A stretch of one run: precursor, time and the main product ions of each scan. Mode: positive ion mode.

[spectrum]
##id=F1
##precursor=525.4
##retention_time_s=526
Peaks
1. 70.7 [1000]
2. 116.3 [440]
3. 120.3 [792]
4. 136.2 [753]
5. 216.9 [256]
6. 232.9 [551]
7. 244.9 [464]
8. 260.9 [787]
9. 262.9 [391]
10. 525.4 [172]

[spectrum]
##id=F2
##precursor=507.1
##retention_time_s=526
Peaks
1. 70.7 [535]
2. 71.7 [34]
3. 86.6 [170]
4. 91.5 [37]
5. 119.3 [41]
6. 136.2 [278]
7. 228.9 [1000]
8. 229.9 [74]
9. 248.9 [128]

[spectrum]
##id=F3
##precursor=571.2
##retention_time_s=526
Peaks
1. 70.7 [1000]
2. 71.7 [55]
3. 72.7 [78]
4. 84.6 [176]
5. 102.4 [87]
6. 169.1 [570]
7. 196.9 [256]
8. 328.2 [193]
9. 338.1 [162]
10. 409.8 [53]

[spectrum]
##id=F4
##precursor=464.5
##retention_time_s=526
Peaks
1. 70.7 [620]
2. 72.7 [311]
3. 84.6 [207]
4. 84.6 [299]
5. 86.6 [1000]
6. 115.4 [151]
7. 118.3 [183]
8. 129.3 [236]
9. 225.9 [173]
10. 462.4 [348]

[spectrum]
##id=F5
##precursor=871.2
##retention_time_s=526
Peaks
1. 70.7 [370]
2. 72.7 [92]
3. 86.6 [87]
4. 357.3 [82]
5. 359.3 [256]
6. 373.5 [93]
7. 416.9 [68]
8. 606.9 [197]
9. 608.0 [110]
10. 871.2 [1000]

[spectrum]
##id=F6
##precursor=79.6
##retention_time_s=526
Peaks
1. 47.8 [86]
2. 61.8 [130]
3. 62.8 [49]
4. 63.7 [40]
5. 64.7 [1000]
6. 65.7 [75]
7. 79.6 [250]

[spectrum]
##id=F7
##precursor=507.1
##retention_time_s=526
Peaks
1. 70.7 [262]
2. 86.6 [76]
3. 136.2 [174]
4. 228.9 [1000]
5. 229.9 [117]
6. 248.9 [115]

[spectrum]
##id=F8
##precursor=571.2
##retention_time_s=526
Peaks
1. 70.7 [1000]
2. 71.7 [47]
3. 72.7 [50]
4. 84.6 [191]
5. 86.6 [44]
6. 102.4 [48]
7. 169.1 [475]
8. 196.9 [189]
9. 328.2 [155]
10. 338.1 [147]

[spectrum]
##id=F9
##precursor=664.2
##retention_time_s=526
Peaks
1. 70.7 [1000]
2. 71.7 [60]
3. 120.3 [256]
4. 141.2 [148]
5. 169.0 [185]
6. 226.9 [128]
7. 344.2 [383]
8. 345.2 [72]
9. 492.8 [96]
10. 664.2 [237]

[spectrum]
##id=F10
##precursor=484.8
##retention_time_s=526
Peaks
1. 70.7 [1000]
2. 71.7 [62]
3. 74.7 [73]
4. 84.6 [107]
5. 86.6 [163]
6. 98.5 [43]
7. 101.5 [58]
8. 183.0 [77]
9. 210.9 [43]
10. 214.9 [327]

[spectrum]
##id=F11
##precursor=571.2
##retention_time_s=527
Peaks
1. 70.7 [916]
2. 71.7 [56]
3. 84.6 [103]
4. 169.1 [1000]
5. 170.1 [82]
6. 196.9 [441]
7. 197.9 [58]
8. 328.2 [285]
9. 338.1 [167]
10. 409.8 [55]

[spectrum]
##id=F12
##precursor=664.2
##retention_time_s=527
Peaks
1. 70.7 [1000]
2. 120.3 [313]
3. 141.2 [221]
4. 169.0 [214]
5. 198.9 [88]
6. 226.9 [223]
7. 316.1 [79]
8. 344.2 [620]
9. 492.8 [101]
10. 664.2 [240]

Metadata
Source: Pseudomonas aeruginosa
Instrument: timsTOF Pro
Preparation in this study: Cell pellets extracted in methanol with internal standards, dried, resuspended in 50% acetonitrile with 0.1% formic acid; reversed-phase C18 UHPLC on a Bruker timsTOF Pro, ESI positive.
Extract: methanol
Material: bacterial cell pellet
Time: grown to OD600 about 2
Medium: LB medium
Strain: isolate MHH16050
Method: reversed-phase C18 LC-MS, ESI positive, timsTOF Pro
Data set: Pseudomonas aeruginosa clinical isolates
